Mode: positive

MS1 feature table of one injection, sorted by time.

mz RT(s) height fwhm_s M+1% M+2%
659.634 961 5.5e1 6 - -
528.540 961 5.5e1 7 - -
730.732 961 3.5e1 4 - -
758.751 961 2.5e1 4 - -
115.964 961 1.2e1 4 - -
614.580 962 8.5e1 4 - -
656.619 962 6.6e1 4 - -
716.712 962 5.2e1 6 - -
492.463 962 4.1e1 7 - -
558.511 962 5.2e1 7 - -
112.517 962 2.9e1 4 - -
600.559 963 9.5e1 5 - -
546.504 963 7.6e1 4 - -
700.679 963 6.6e1 7 - -
542.573 963 5.5e1 11 - -
490.444 963 3.0e1 11 - -
737.701 963 2.4e1 5 - -
614.566 963 8.6e1 9 - -
468.446 963 3.7e1 4 - -
495.474 963 2.9e1 5 - -
634.893 963 2.1e1 3 - -
676.667 964 9.8e1 5 - -
603.572 964 8.4e1 8 - -
633.617 964 7.5e1 4 - -
553.556 964 7.5e1 5 - -
631.608 964 6.8e1 4 - -
698.665 964 5.4e1 9 - -
742.722 964 3.6e1 5 - -
103.961 964 2.4e1 4 - -
702.691 965 6.8e1 6 - -
684.668 965 6.4e1 3 - -
714.690 965 5.5e1 5 - -
140.999 965 4.6e1 5 - -
443.346 965 3.4e1 3 - -
628.580 966 9.6e1 3 - -
619.596 966 8.7e1 6 - -
658.624 966 7.7e1 3 - -
681.688 966 4.2e1 4 - -
488.405 966 2.1e1 4 - -
102.091 966 1.9e1 4 - -
508.495 966 8.4e1 6 - -
718.722 966 5.8e1 5 - -
143.964 966 5.2e1 3 - -
265.965 966 3.8e1 5 - -
688.681 967 8.6e1 6 - -
504.441 967 3.2e1 4 - -
136.028 967 2.3e1 6 - -
574.546 967 9.4e1 9 - -
656.626 967 8.3e1 4 - -
511.507 967 4.3e1 5 - -
699.668 967 3.8e1 3 - -
512.515 968 8.0e1 4 - -
143.968 968 5.2e1 5 - -
744.717 968 2.9e1 5 - -
399.325 968 2.6e1 6 - -
593.598 968 1.0e2 3 - -
678.694 968 9.2e1 11 - -
692.692 968 7.4e1 3 - -
645.622 968 6.9e1 5 - -
265.971 968 5.5e1 5 - -
740.719 968 4.5e1 6 - -
553.544 969 8.8e1 5 - -
100.510 969 5.1e1 10 - -
690.695 969 8.5e1 7 - -
526.541 970 9.5e1 9 - -
680.688 970 8.7e1 9 - -
520.493 970 8.6e1 8 - -
623.626 970 7.7e1 12 - -
567.575 970 9.6e1 4 - -
563.543 970 7.4e1 7 - -
706.706 970 5.8e1 5 - -
667.703 970 4.0e1 4 - -
585.498 970 3.3e1 6 - -
686.670 971 7.8e1 7 - -
639.649 971 7.2e1 5 - -
659.643 971 5.7e1 6 - -
129.990 971 2.8e1 10 - -
738.690 971 2.6e1 5 - -
482.461 971 4.6e1 7 - -
641.585 971 3.2e1 5 - -
498.900 971 2.8e1 11 - -
483.472 971 2.4e1 8 - -
452.401 971 2.3e1 4 - -
761.742 971 2.2e1 3 - -
619.604 972 8.2e1 3 - -
532.489 972 6.0e1 11 - -
629.576 972 4.7e1 4 - -
146.983 972 4.4e1 11 - -
690.689 972 8.2e1 8 63 -
600.550 972 7.6e1 7 - -
575.530 972 6.6e1 10 - -
713.671 972 4.6e1 4 - -
758.739 972 3.0e1 3 - -
102.092 972 1.9e1 5 - -
406.332 973 1.0e2 3 - -
103.959 973 2.7e1 8 - -
607.609 973 1.0e2 9 - -
588.553 973 1.0e2 6 - -
673.645 973 6.1e1 8 - -
139.990 973 5.8e1 8 - -
672.645 974 8.5e1 18 - -
490.449 974 2.8e1 3 - -
472.498 974 2.1e1 3 - -
621.611 974 9.2e1 5 - -
614.579 974 8.1e1 3 - -
702.679 974 7.3e1 5 - -
362.937 974 4.4e1 5 - -
665.661 975 7.6e1 5 - -
537.520 975 6.6e1 6 - -
700.676 975 6.4e1 5 - -
668.587 975 3.5e1 4 - -
495.451 975 3.0e1 5 - -
589.553 975 7.1e1 4 - -
480.462 975 4.1e1 3 - -
111.521 975 2.4e1 4 - -
534.503 976 8.9e1 11 - -
656.616 976 6.8e1 2 - -
649.627 976 6.3e1 4 - -
547.518 976 5.0e1 7 - -
492.459 976 3.6e1 6 - -
566.906 976 3.1e1 5 - -
635.630 976 8.9e1 4 - -
637.637 976 8.1e1 6 - -
504.459 976 3.6e1 4 - -
838.832 976 2.3e1 12 - -
671.620 977 5.7e1 7 - -
657.621 977 5.3e1 6 - -
541.558 977 4.9e1 6 - -
507.463 977 3.1e1 3 - -
658.630 977 1.0e2 5 - -
510.502 977 8.9e1 9 - -
651.657 977 7.1e1 5 - -
728.707 977 4.4e1 4 - -
443.354 977 2.8e1 3 - -
565.549 978 1.0e2 4 - -
714.676 978 4.4e1 7 - -
595.601 978 1.0e2 6 - -
567.560 978 8.2e1 7 - -
535.505 978 5.7e1 6 - -
748.721 978 3.3e1 4 - -
766.756 978 2.7e1 5 - -
647.625 979 8.5e1 6 - -
686.666 979 7.4e1 3 - -
511.518 979 4.7e1 3 - -
497.484 979 2.7e1 4 - -
642.615 979 8.7e1 5 - -
112.020 979 7.6e1 9 - -
487.368 979 3.4e1 4 - -
722.604 979 3.1e1 5 - -
601.544 980 6.2e1 4 - -
547.506 980 5.0e1 8 - -
683.625 980 3.5e1 4 - -
716.714 980 7.0e1 5 - -
508.496 980 6.7e1 7 - -
727.675 980 2.0e1 7 - -
693.575 980 1.7e1 5 - -
406.333 981 9.0e1 7 - -
603.566 981 7.5e1 5 - -
671.627 981 5.8e1 6 - -
667.712 981 4.3e1 6 - -
754.724 981 2.8e1 13 - -
546.517 981 6.9e1 5 - -
712.678 981 5.9e1 12 - -
519.476 981 3.3e1 5 - -
499.498 981 2.6e1 8 - -
144.988 982 9.6e1 32 - -
661.653 982 6.9e1 9 - -
708.705 982 5.8e1 4 - -
497.496 982 3.4e1 4 - -
741.690 982 2.1e1 6 - -
579.580 982 9.4e1 6 - -
684.655 982 6.4e1 6 - -
615.567 982 5.3e1 5 - -
480.454 982 4.3e1 4 - -
738.741 982 3.7e1 4 - -
677.685 983 6.3e1 2 - -
556.585 983 5.9e1 5 - -
681.721 983 3.7e1 3 - -
397.296 983 2.2e1 6 - -
526.534 983 9.8e1 5 - -
158.971 983 7.3e1 8 - -
659.630 983 6.9e1 13 - -
498.493 983 5.4e1 5 - -
710.636 983 2.9e1 4 - -
141.003 983 1.9e1 3 - -
512.518 984 8.0e1 10 - -
560.517 984 7.8e1 8 - -
629.587 984 6.4e1 10 - -
139.992 984 3.7e1 5 - -
690.683 984 9.1e1 8 - -
584.596 984 6.6e1 7 - -
692.728 984 5.8e1 5 - -
688.674 985 8.7e1 12 - -
575.528 985 5.8e1 5 - -
143.960 985 3.3e1 4 - -
522.504 985 1.0e2 2 - -
621.622 985 9.7e1 10 - -
625.584 985 5.0e1 5 - -
509.479 985 4.3e1 4 - -
514.527 985 3.6e1 6 - -
100.508 985 2.6e1 7 - -
581.576 986 9.9e1 17 - -
574.532 986 9.4e1 15 - -
129.994 986 3.4e1 10 - -
751.787 986 2.9e1 3 - -
498.905 986 2.9e1 5 - -
676.672 986 9.7e1 3 - -
539.546 986 6.7e1 5 - -
611.625 986 6.7e1 6 - -
546.508 986 6.5e1 2 - -
601.542 986 5.9e1 4 - -
535.490 986 5.0e1 4 - -
697.638 986 4.3e1 9 - -
588.564 987 1.0e2 5 - -
565.548 987 8.1e1 5 - -
610.192 987 5.8e1 8 - -
733.759 987 2.5e1 6 - -
581.588 987 9.8e1 7 - -
563.537 987 7.5e1 4 - -
663.655 988 8.0e1 7 - -
728.723 988 6.0e1 3 - -
545.491 988 3.5e1 3 - -
605.589 988 9.1e1 5 - -
680.687 988 8.9e1 7 - -
567.572 988 8.7e1 11 - -
628.580 988 7.8e1 3 - -
698.663 988 5.3e1 3 - -
609.609 989 9.8e1 7 - -
749.538 989 4.5e1 4 - -
146.987 989 4.1e1 8 - -
726.692 989 3.7e1 6 - -
103.960 989 3.5e1 6 - -
490.434 989 2.6e1 3 - -
515.379 989 1.9e1 5 - -
649.646 989 8.5e1 5 - -
111.520 989 1.5e1 6 - -
579.568 990 9.7e1 10 - -
732.723 990 5.8e1 3 - -
521.485 990 4.1e1 5 - -
542.583 990 3.9e1 6 - -
184.989 990 2.5e1 7 - -
587.538 990 5.3e1 3 - -
700.615 991 6.6e1 4 - -
600.535 991 5.6e1 4 - -
643.592 991 5.3e1 5 - -
397.322 991 5.2e1 5 - -
558.502 991 4.9e1 3 - -
711.656 991 3.4e1 3 - -
583.461 991 2.2e1 5 - -
526.530 991 1.0e2 4 - -
512.522 991 7.4e1 10 - -
406.336 992 8.3e1 13 - -
265.969 992 6.8e1 8 - -
484.483 992 4.6e1 5 - -
504.458 992 3.3e1 4 - -
430.923 992 8.7e1 6 - -
158.972 992 8.5e1 3 - -
537.509 992 5.9e1 4 - -
570.504 992 5.0e1 5 - -
494.472 992 5.0e1 7 - -
701.705 992 3.2e1 6 - -
497.485 992 3.1e1 4 - -
565.551 993 9.0e1 3 - -
575.528 993 6.3e1 4 - -
572.516 993 5.6e1 3 - -
518.468 993 4.1e1 3 - -
678.690 993 8.9e1 5 - -
522.504 993 8.7e1 11 - -
672.636 993 8.0e1 4 - -
665.550 993 3.5e1 3 - -
772.765 993 2.9e1 6 - -
515.426 993 2.7e1 4 - -
588.548 994 9.8e1 5 - -
692.689 994 8.9e1 5 - -
649.632 994 7.5e1 5 - -
546.496 994 5.6e1 5 - -
628.591 994 7.6e1 4 - -
642.606 994 7.1e1 7 - -
615.562 994 6.4e1 7 - -
682.662 994 5.3e1 4 - -
136.026 994 2.5e1 6 - -
793.752 994 1.4e1 2 - -
675.658 995 7.2e1 10 - -
115.091 995 4.5e1 5 - -
146.984 995 4.2e1 7 - -
514.530 995 3.7e1 5 - -
338.347 995 3.7e1 7 - -
102.089 995 2.7e1 6 - -
690.689 995 9.3e1 10 - -
496.490 995 6.0e1 4 - -
712.676 996 5.6e1 3 - -
718.716 996 4.9e1 6 - -
399.332 996 3.3e1 4 - -
603.567 996 8.7e1 8 - -
707.722 996 4.3e1 4 - -
591.561 997 8.6e1 2 - -
430.918 997 8.3e1 3 - -
561.525 997 5.8e1 4 - -
725.738 997 2.5e1 4 - -
510.500 997 7.0e1 6 - -
679.686 997 6.9e1 4 - -
496.497 997 5.9e1 3 - -
454.452 997 1.4e1 7 - -
540.555 998 9.5e1 5 - -
673.637 998 8.4e1 10 - -
537.519 998 6.9e1 6 - -
546.508 998 6.7e1 7 - -
520.483 998 5.5e1 4 - -
103.958 998 2.8e1 4 - -
906.844 998 2.2e1 4 - -
649.649 999 8.4e1 4 - -
685.647 999 5.4e1 10 - -
571.525 999 4.5e1 4 - -
559.495 999 4.5e1 5 - -
504.447 999 3.6e1 4 - -
519.465 999 3.4e1 3 - -
704.702 999 7.8e1 11 - -
362.931 999 7.0e1 4 - -
521.474 999 3.8e1 7 - -
635.638 1000 9.1e1 4 - -
565.558 1000 8.1e1 7 - -
700.669 1000 6.7e1 3 - -
167.042 1000 5.3e1 4 - -
566.892 1000 5.1e1 3 - -
545.476 1000 4.3e1 4 - -
724.667 1000 3.4e1 5 - -
158.970 1001 1.0e2 9 - -
688.680 1001 9.0e1 6 - -
146.987 1001 5.2e1 4 - -
508.488 1001 7.1e1 6 - -
673.650 1001 6.7e1 5 - -
691.695 1001 5.9e1 7 - -
732.734 1001 5.6e1 5 - -
738.695 1001 3.7e1 4 - -
530.847 1001 2.7e1 5 - -
631.603 1002 8.6e1 4 - -
633.622 1002 7.7e1 3 - -
706.714 1002 7.6e1 10 - -
534.500 1002 7.5e1 4 - -
692.697 1002 7.3e1 3 - -
680.706 1002 6.7e1 4 - -
362.938 1002 6.7e1 5 - -
702.684 1002 6.5e1 6 - -
711.663 1002 3.7e1 3 - -
714.689 1002 4.7e1 5 - -
595.600 1003 8.7e1 5 - -
406.333 1003 7.6e1 4 - -
651.657 1003 7.1e1 6 - -
629.580 1003 6.2e1 12 - -
539.543 1003 5.7e1 4 - -
906.809 1003 2.4e1 6 - -
581.580 1003 8.3e1 5 - -
675.650 1003 6.7e1 4 - -
525.520 1003 6.4e1 11 - -
539.531 1003 6.3e1 3 - -
326.879 1003 2.2e1 5 - -
586.545 1004 7.4e1 4 - -
560.514 1004 7.0e1 3 - -
532.497 1004 5.5e1 5 - -
527.549 1004 3.4e1 9 - -
787.701 1004 1.5e1 4 - -
678.685 1005 9.3e1 12 - -
672.643 1005 9.2e1 7 - -
690.684 1005 8.5e1 7 - -
570.609 1005 4.5e1 4 - -
727.704 1005 4.2e1 3 - -
649.635 1005 9.8e1 6 - -
574.532 1005 9.0e1 5 - -
567.564 1005 8.2e1 6 - -
703.683 1005 5.3e1 3 - -
443.344 1005 4.3e1 6 - -
452.423 1005 3.0e1 4 - -
752.702 1005 2.6e1 5 - -
674.660 1006 1.0e2 6 - -
512.521 1006 8.1e1 7 - -
718.705 1006 7.6e1 10 - -
549.512 1006 6.5e1 5 - -
734.763 1006 6.0e1 7 - -
561.506 1006 5.8e1 6 - -
103.955 1006 2.4e1 3 - -
430.919 1006 9.4e1 8 - -
661.642 1006 9.2e1 13 - -
587.527 1006 5.8e1 6 - -
511.497 1006 4.6e1 6 - -
505.440 1006 3.5e1 5 - -
503.432 1006 3.0e1 7 - -
631.591 1007 8.9e1 5 - -
508.498 1007 8.2e1 3 - -
563.536 1007 8.0e1 5 - -
546.502 1007 6.9e1 2 - -
570.568 1007 5.6e1 5 - -
540.555 1007 9.7e1 4 - -
591.570 1007 9.6e1 10 - -
628.569 1007 8.3e1 8 - -
702.691 1007 8.1e1 7 - -
589.550 1007 6.8e1 6 - -
699.645 1007 6.0e1 4 - -
422.356 1007 2.0e1 4 - -
600.558 1008 7.7e1 3 - -
744.729 1008 4.7e1 4 - -
